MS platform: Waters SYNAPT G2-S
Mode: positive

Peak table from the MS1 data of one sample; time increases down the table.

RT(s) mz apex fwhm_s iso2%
924 490.050 2.4e2 16 -
924 845.693 2.2e2 8 -
925 133.084 3.3e2 14 -
925 638.297 2.3e2 39 -
926 342.011 4.8e2 6 -
926 417.030 3.9e2 18 -
926 429.233 3.4e2 31 -
926 667.585 2.6e2 14 -
926 147.009 2.4e2 10 -
926 651.135 2.2e2 57 -
926 280.093 2.2e2 62 -
926 693.599 2.2e2 23 -
927 132.100 3.1e2 13 -
927 187.124 2.8e2 23 -
927 431.080 2.7e2 59 -
927 632.103 2.6e2 15 -
928 424.195 4.9e2 8 -
928 343.987 4.0e2 24 -
928 266.115 3.7e2 13 -
928 504.103 3.6e2 8 -
928 139.913 2.4e2 31 -
928 652.565 2.3e2 13 -
929 800.234 4.6e2 15 -
929 707.585 4.2e2 35 -
929 312.155 3.6e2 6 -
929 217.101 3.5e2 29 -
929 278.098 3.5e2 25 -
929 593.429 3.2e2 18 -
929 526.424 2.9e2 20 -
929 303.061 2.7e2 20 -
929 703.499 2.7e2 6 -
930 376.352 5.1e2 17 -
930 127.073 4.6e2 8 -
930 333.054 4.1e2 6 -
930 209.170 3.7e2 13 -
930 577.116 3.2e2 89 -
930 793.660 2.9e2 19 -
930 360.084 2.5e2 23 -
930 600.462 2.5e2 17 -
930 403.408 2.5e2 11 -
930 224.089 2.4e2 16 -
931 212.235 5.4e2 37 -
931 297.043 3.6e2 22 -
931 692.583 3.3e2 5 -
931 690.188 2.8e2 18 -
931 393.242 2.4e2 17 -
931 209.164 2.2e2 11 -
932 801.231 4.6e2 22 -
932 764.209 4.4e2 14 -
932 710.196 2.7e2 27 -
932 214.250 2.5e2 9 -
932 523.593 2.5e2 38 -
933 360.333 3.2e2 13 -
933 154.084 3.0e2 13 -
933 570.449 2.6e2 45 -
933 313.158 2.3e2 9 -
934 152.105 2.8e2 20 -
934 814.591 2.2e2 6 -
935 682.570 3.8e2 25 -
935 838.218 3.4e2 27 -
935 310.197 3.3e2 25 -
935 615.173 3.0e2 10 -
935 308.180 2.3e2 48 -
935 371.099 2.2e2 8 -
937 782.140 3.0e2 10 -
937 374.373 2.7e2 35 -
937 345.149 2.7e2 16 -
937 374.336 2.4e2 53 -
939 615.444 3.0e2 27 -
939 705.605 2.4e2 36 -
940 681.574 3.7e2 11 -
940 571.420 2.4e2 20 -
940 185.078 2.4e2 61 -
942 334.134 3.6e2 18 -
942 206.115 2.6e2 11 -
943 659.473 3.2e2 31 -
943 667.576 2.7e2 12 -
943 346.126 2.7e2 18 -
944 348.323 3.4e2 18 -
944 332.351 3.2e2 19 -
944 286.307 2.7e2 24 -
945 165.111 2.5e2 18 -
945 703.495 2.3e2 19 -
946 522.590 5.9e2 15 -
946 418.238 5.3e2 89 -
946 333.048 2.5e2 10 -
946 373.184 2.4e2 13 -
947 703.997 4.0e2 7 -
947 346.339 2.7e2 5 -
948 253.223 3.7e2 44 -
948 346.307 2.3e2 26 -
949 505.098 3.6e2 17 -
949 209.163 3.2e2 11 -
949 475.464 2.3e2 9 -
950 799.242 4.8e2 16 -
950 571.594 4.6e2 11 -
950 429.232 2.2e2 14 -
951 283.084 3.2e2 35 -
951 402.975 2.5e2 11 -
953 315.083 5.3e2 6 -
